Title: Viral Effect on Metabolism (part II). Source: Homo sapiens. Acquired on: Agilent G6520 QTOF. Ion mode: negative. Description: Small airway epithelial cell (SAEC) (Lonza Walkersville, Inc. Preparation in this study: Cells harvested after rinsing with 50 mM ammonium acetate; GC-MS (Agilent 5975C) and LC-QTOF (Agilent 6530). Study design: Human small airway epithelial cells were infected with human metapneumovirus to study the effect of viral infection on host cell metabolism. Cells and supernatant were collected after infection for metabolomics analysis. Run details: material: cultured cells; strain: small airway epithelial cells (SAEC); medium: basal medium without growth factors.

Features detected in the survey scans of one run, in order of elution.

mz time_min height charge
212.075 2.79 1.1e3 -
494.968 2.80 2.4e3 -
480.970 2.82 1.9e3 -
194.984 2.82 1.7e3 -
463.300 2.82 1.2e3 -
195.041 2.82 1.1e3 -
233.002 2.85 1.9e3 -
291.102 2.85 1.9e3 -
210.921 2.85 1.6e3 -
327.019 2.85 1.4e3 -
185.155 2.87 1.3e3 -
212.072 2.89 1.3e3 -
178.986 2.89 1.2e3 -
258.922 2.90 1.2e3 -
339.197 2.92 1.3e3 -
344.990 2.94 2.0e3 -
257.051 2.94 1.5e3 -
295.181 2.94 1.4e3 -
235.047 2.95 1.8e3 -
234.050 2.95 1.5e3 -
289.072 2.95 1.5e3 -
287.100 2.97 2.3e3 -
215.037 2.97 1.9e3 -
461.290 2.97 1.2e3 -
313.039 3.02 1.6e3 -
312.986 3.02 1.2e3 -
297.154 3.04 1.1e3 -
291.103 3.05 2.2e3 -
255.079 3.05 1.3e3 -
391.013 3.05 1.2e3 -
215.037 3.09 1.7e3 -
337.235 3.10 2.3e3 -
365.260 3.10 1.6e3 -
287.046 3.10 1.5e3 -
377.191 3.14 1.1e3 -
132.998 3.15 2.3e3 -
156.949 3.15 1.4e3 -
461.282 3.17 1.3e3 -
235.045 3.19 1.9e3 -
234.049 3.19 1.3e3 -
437.258 3.20 1.3e3 -
391.082 3.20 1.2e3 -
250.030 3.20 1.2e3 -
135.971 3.22 1.5e3 -
653.304 3.22 1.2e3 -
257.047 3.24 1.7e3 -
475.221 3.25 1.9e3 -
462.278 3.25 1.2e3 -
391.234 3.25 1.1e3 -
337.231 3.27 2.4e3 -
121.029 3.27 2.4e3 -
171.102 3.27 1.3e3 -
265.027 3.27 1.1e3 -
313.038 3.29 1.8e3 -
176.982 3.29 1.5e3 -
277.056 3.32 1.3e3 -
339.195 3.34 1.3e3 -
195.049 3.34 1.3e3 -
178.047 3.34 1.1e3 -
156.952 3.35 1.6e3 -
185.154 3.35 1.5e3 -
285.258 3.35 1.2e3 -
89.025 3.37 2.0e3 -
461.288 3.37 1.2e3 -
309.175 3.39 1.9e3 -
353.199 3.39 1.6e3 -
464.267 3.39 1.4e3 -
291.099 3.40 2.1e3 -
210.072 3.40 1.5e3 -
503.258 3.42 1.5e3 -
71.015 3.42 1.3e3 -
210.917 3.42 1.2e3 -
337.234 3.44 2.1e3 -
349.203 3.44 1.7e3 -
443.121 3.44 1.6e3 -
295.178 3.44 1.5e3 -
430.127 3.44 1.4e3 -
432.258 3.45 1.9e3 -
365.256 3.45 1.4e3 -
143.029 3.45 1.2e3 -
279.158 3.47 1.2e3 -
653.302 3.50 1.5e3 1
352.091 3.50 1.2e3 -
226.082 3.50 1.2e3 -
313.038 3.52 1.9e3 -
210.922 3.52 1.2e3 -
414.252 3.55 1.9e3 -
135.049 3.55 1.6e3 -
101.025 3.57 2.4e3 -
250.146 3.57 2.2e3 -
367.357 3.59 1.8e3 1
194.986 3.59 1.5e3 -
391.016 3.59 1.3e3 -
156.950 3.59 1.2e3 -
285.261 3.60 1.4e3 -
354.854 3.62 1.3e3 -
183.008 3.64 1.7e3 -
391.080 3.64 1.2e3 -
267.031 3.64 1.2e3 -
473.280 3.64 1.1e3 -
210.917 3.67 1.3e3 -
176.984 3.70 1.5e3 -
116.999 3.70 1.2e3 -
397.137 3.72 2.2e3 -
339.326 3.72 1.7e3 -
289.075 3.72 1.4e3 -
195.046 3.74 1.2e3 -
475.293 3.75 1.2e3 -
185.153 3.75 1.2e3 -
447.273 3.77 1.7e3 -
352.095 3.77 1.1e3 -
285.261 3.79 1.4e3 -
383.117 3.79 1.3e3 -
318.148 3.80 1.6e3 -
196.998 3.84 1.7e3 -
461.285 3.84 1.5e3 -
423.096 3.84 1.2e3 -
398.134 3.85 1.1e3 -
312.298 3.89 1.2e3 -
257.238 3.89 1.2e3 -
233.002 3.92 2.3e3 -
407.279 3.92 1.5e3 -
135.971 3.92 1.4e3 -
254.021 3.92 1.4e3 -
383.121 3.94 1.6e3 -
443.092 3.94 1.3e3 -
186.975 3.95 2.0e3 -
244.986 3.95 1.4e3 -
347.091 3.95 1.2e3 -
316.068 3.95 1.1e3 -
263.101 3.97 2.0e3 -
194.939 3.97 1.6e3 -
210.921 3.97 1.4e3 -
480.971 3.97 1.4e3 -
289.121 3.97 1.4e3 -
361.189 3.97 1.2e3 -
269.045 3.97 1.2e3 -
297.272 4.00 1.6e3 -
459.306 4.00 1.3e3 -
144.992 4.00 1.2e3 -
322.167 4.02 2.1e3 -
344.996 4.02 1.5e3 -
315.253 4.04 1.6e3 -
318.146 4.05 1.7e3 -
213.185 4.05 1.3e3 -
273.018 4.05 1.2e3 -
178.986 4.05 1.2e3 -
365.259 4.07 1.8e3 -
257.047 4.09 1.7e3 -
312.987 4.09 1.5e3 1
352.093 4.09 1.2e3 -
334.143 4.10 2.0e3 -
365.262 4.10 1.8e3 -
407.274 4.10 1.2e3 -
391.237 4.10 1.2e3 -
277.054 4.10 1.2e3 -
194.987 4.12 1.9e3 -
254.024 4.12 1.4e3 -
509.348 4.14 2.4e3 1
495.330 4.14 1.9e3 -
289.075 4.14 1.5e3 -
311.290 4.14 1.2e3 -
132.013 4.15 1.7e3 -
352.088 4.15 1.3e3 -
171.103 4.17 2.4e3 -
307.016 4.19 2.2e3 -
388.137 4.19 1.4e3 -
352.034 4.19 1.4e3 -
388.815 4.19 1.3e3 -
267.146 4.20 2.3e3 -
473.280 4.20 1.1e3 -
449.279 4.22 1.3e3 -
157.032 4.24 1.4e3 -
282.250 4.24 1.4e3 -
377.189 4.24 1.3e3 -
178.046 4.24 1.1e3 -
341.031 4.25 2.2e3 -
254.075 4.25 1.8e3 -
257.236 4.25 1.3e3 -
297.154 4.25 1.2e3 -
125.008 4.27 1.5e3 -
339.196 4.27 1.4e3 -
235.002 4.27 1.2e3 -
366.109 4.29 1.5e3 -
365.257 4.29 1.4e3 -
265.028 4.30 1.6e3 -
245.040 4.32 2.1e3 -
430.974 4.32 1.8e3 -
352.038 4.32 1.6e3 -
143.020 4.32 1.2e3 -
419.244 4.32 1.1e3 -
337.235 4.34 2.2e3 -
352.855 4.35 1.4e3 -
208.935 4.35 1.3e3 -
317.095 4.35 1.1e3 -
235.045 4.37 2.4e3 -
289.120 4.37 1.4e3 -
176.986 4.37 1.3e3 -
481.319 4.39 1.8e3 1
441.111 4.39 1.2e3 -
361.190 4.39 1.1e3 -
263.103 4.40 1.7e3 -
449.287 4.40 1.6e3 -
279.232 4.40 1.4e3 -
347.086 4.40 1.4e3 -
178.046 4.40 1.3e3 -
297.150 4.40 1.3e3 -
467.302 4.42 1.3e3 -
156.949 4.42 1.3e3 -
185.153 4.42 1.2e3 -
372.113 4.45 1.2e3 -
366.107 4.45 1.2e3 -
386.818 4.45 1.2e3 -
261.125 4.47 1.4e3 -
459.312 4.47 1.1e3 -
255.026 4.49 2.0e3 -
297.243 4.49 1.9e3 -
171.103 4.49 1.4e3 -
250.035 4.49 1.3e3 -
434.285 4.49 1.2e3 -
418.249 4.50 1.3e3 -
257.050 4.52 1.5e3 -
276.050 4.52 1.5e3 -
383.123 4.52 1.4e3 -
277.052 4.52 1.4e3 -
272.085 4.54 1.6e3 -
366.053 4.57 1.2e3 -
210.919 4.59 1.4e3 -
301.218 4.62 2.2e3 -
176.983 4.62 1.7e3 -
194.986 4.62 1.5e3 -
250.978 4.62 1.2e3 -
285.260 4.64 1.4e3 -
135.971 4.65 1.9e3 -
195.047 4.65 1.5e3 -
447.139 4.65 1.4e3 -
165.025 4.65 1.3e3 -
277.057 4.65 1.2e3 -
339.198 4.65 1.2e3 -
250.036 4.67 1.5e3 -
267.231 4.67 1.2e3 -
221.030 4.69 2.4e3 -
174.957 4.69 1.7e3 -
447.272 4.69 1.6e3 -
383.121 4.70 1.9e3 -
261.126 4.70 1.5e3 -
365.255 4.70 1.3e3 -
234.999 4.70 1.2e3 -
117.000 4.72 1.3e3 -
273.020 4.72 1.1e3 -
254.076 4.74 1.5e3 -
196.996 4.75 2.0e3 -
286.048 4.75 2.0e3 -
459.306 4.75 1.2e3 -
156.951 4.77 1.3e3 -
304.170 4.77 1.2e3 -
475.291 4.77 1.1e3 -
251.092 4.79 1.2e3 -
269.046 4.79 1.1e3 -
352.037 4.82 1.9e3 -
195.043 4.82 1.4e3 -
265.033 4.82 1.3e3 -
361.190 4.82 1.2e3 -
210.072 4.82 1.1e3 -
312.988 4.84 1.7e3 -
144.992 4.84 1.3e3 -
194.940 4.85 1.7e3 -
234.049 4.85 1.6e3 -
309.079 4.85 1.2e3 -
297.156 4.85 1.1e3 -
254.022 4.87 1.4e3 -
326.022 4.87 1.2e3 -
174.960 4.89 1.6e3 -
352.092 4.89 1.5e3 -
221.031 4.90 1.9e3 -
461.288 4.90 1.5e3 -
267.145 4.92 2.0e3 -
235.045 4.92 1.6e3 -
285.261 4.92 1.3e3 -
344.993 4.94 1.4e3 -
377.194 4.94 1.2e3 -
409.197 4.95 1.4e3 -
254.021 4.95 1.1e3 -
213.185 4.97 2.2e3 -
473.282 4.97 1.2e3 -
341.028 4.99 2.3e3 -
475.295 4.99 1.1e3 -
365.260 5.00 1.5e3 -
347.093 5.00 1.2e3 -
369.102 5.02 1.4e3 -
372.112 5.05 1.4e3 -
443.085 5.05 1.3e3 -
781.471 5.05 1.2e3 1
233.002 5.07 2.3e3 -
344.989 5.07 1.5e3 -
258.922 5.07 1.2e3 -
235.040 5.09 1.9e3 -
289.119 5.09 1.4e3 -
347.087 5.10 1.3e3 -
210.921 5.10 1.2e3 -
315.249 5.12 1.6e3 -
285.259 5.12 1.2e3 -
121.029 5.14 2.1e3 -
211.131 5.14 1.1e3 -
564.345 5.15 1.1e3 -
251.130 5.17 1.7e3 -
352.088 5.17 1.2e3 -
441.109 5.17 1.2e3 -
311.178 5.19 1.9e3 -
580.963 5.19 1.3e3 -
196.996 5.20 2.1e3 -
215.037 5.20 1.9e3 -
361.188 5.20 1.1e3 -
444.972 5.24 2.0e3 -
265.027 5.24 1.2e3 -
254.023 5.29 1.3e3 -
267.090 5.29 1.1e3 -
447.274 5.30 1.6e3 -
480.970 5.30 1.4e3 -
339.197 5.30 1.2e3 -
210.920 5.32 1.6e3 -
212.072 5.32 1.1e3 -
208.934 5.34 1.6e3 -
185.154 5.35 2.0e3 -
377.189 5.35 1.3e3 -
366.051 5.35 1.2e3 -
354.856 5.35 1.2e3 -
419.240 5.35 1.2e3 -
489.291 5.35 1.1e3 -
361.193 5.37 1.1e3 -
257.048 5.39 1.9e3 -
119.976 5.39 1.2e3 -
235.044 5.40 1.8e3 -
365.250 5.42 1.4e3 -
391.235 5.42 1.3e3 -
156.949 5.42 1.2e3 -
327.016 5.44 2.2e3 -
461.290 5.44 1.4e3 -
255.026 5.47 2.2e3 -
277.054 5.49 1.4e3 -
134.974 5.49 1.3e3 -
315.252 5.49 1.3e3 -
117.000 5.49 1.3e3 -
388.134 5.50 1.7e3 -
208.936 5.50 1.4e3 -
390.244 5.50 1.2e3 -
366.052 5.50 1.2e3 -
289.118 5.52 1.5e3 -
590.344 5.52 1.2e3 -
463.280 5.52 1.2e3 -
265.031 5.54 1.4e3 -
372.113 5.54 1.3e3 -
276.049 5.55 1.7e3 -
261.125 5.57 1.7e3 -
313.183 5.57 1.7e3 -
250.980 5.57 1.1e3 -
233.001 5.59 2.2e3 -
307.014 5.59 2.1e3 -
394.975 5.59 2.1e3 -
318.148 5.59 2.0e3 -
339.192 5.59 1.2e3 -
132.998 5.60 2.2e3 -
473.285 5.60 1.3e3 -
254.025 5.62 1.5e3 -
195.044 5.64 1.5e3 -
194.939 5.67 1.8e3 -
316.063 5.67 1.5e3 -
212.070 5.67 1.3e3 -
125.008 5.67 1.2e3 -
352.092 5.69 1.6e3 -
145.033 5.69 1.6e3 -
254.022 5.69 1.5e3 -
366.107 5.69 1.2e3 -
250.034 5.70 1.4e3 -
449.273 5.70 1.1e3 -
397.136 5.72 2.3e3 -
327.016 5.72 2.3e3 -
339.197 5.72 1.2e3 -
352.853 5.72 1.2e3 -
213.186 5.72 1.1e3 -
311.170 5.74 2.1e3 -
263.102 5.74 1.9e3 -
755.456 5.74 1.6e3 -
344.994 5.74 1.5e3 -
347.012 5.74 1.4e3 -
183.008 5.74 1.3e3 -
447.270 5.75 1.8e3 -
383.120 5.75 1.7e3 -
386.818 5.75 1.2e3 -
173.119 5.75 1.1e3 -
210.922 5.77 1.3e3 -
315.252 5.79 1.8e3 -
407.277 5.79 1.7e3 -
195.046 5.79 1.5e3 -
234.049 5.79 1.5e3 -
608.380 5.79 1.3e3 -
276.049 5.80 1.7e3 -
365.259 5.82 1.7e3 -
217.075 5.82 1.7e3 -
369.105 5.82 1.3e3 -
